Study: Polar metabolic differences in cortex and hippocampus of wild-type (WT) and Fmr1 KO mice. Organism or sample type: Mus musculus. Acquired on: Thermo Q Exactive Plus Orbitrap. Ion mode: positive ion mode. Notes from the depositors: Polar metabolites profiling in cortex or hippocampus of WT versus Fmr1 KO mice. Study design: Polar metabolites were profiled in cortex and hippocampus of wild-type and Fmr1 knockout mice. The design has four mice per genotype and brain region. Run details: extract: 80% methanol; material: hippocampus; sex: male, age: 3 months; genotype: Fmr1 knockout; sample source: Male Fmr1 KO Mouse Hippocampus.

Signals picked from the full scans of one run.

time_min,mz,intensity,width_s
9.42,689.124,1.9e5,14
9.42,569.056,1.6e5,10
9.42,792.341,1.5e5,9
9.42,843.868,1.5e5,11
9.42,70.066,1.3e5,14
9.44,798.926,5.4e5,10
9.44,220.004,4.7e5,14
9.44,723.173,4.7e5,11
9.44,799.243,4.1e5,17
9.44,690.484,2.6e5,7
9.44,193.036,2.3e5,16
9.44,948.718,2.2e5,10
9.44,194.028,1.9e5,10
9.44,288.119,1.8e5,17
9.44,245.042,1.2e5,9
9.47,148.071,6.5e5,17
9.47,799.086,6.0e5,14
9.47,191.066,5.6e5,17
9.47,892.974,5.0e5,7
9.47,843.423,4.7e5,14
9.47,759.282,4.5e5,14
9.47,799.190,4.2e5,21
9.47,823.929,1.9e5,10
9.47,371.036,1.8e5,14
9.49,262.103,7.5e5,26
9.49,843.477,4.8e5,14
9.49,758.932,3.6e5,11
9.49,892.916,3.5e5,14
9.49,823.762,3.5e5,13
9.49,689.049,3.2e5,26
9.49,175.083,2.5e5,16
9.49,343.012,1.8e5,7
9.49,205.022,1.6e5,7
9.52,892.857,3.0e5,17
9.52,233.067,2.9e5,20
9.52,948.464,2.9e5,14
9.52,255.064,2.0e5,20
9.52,677.495,1.7e5,11
9.52,806.406,1.6e5,11
9.54,271.104,5.4e5,35
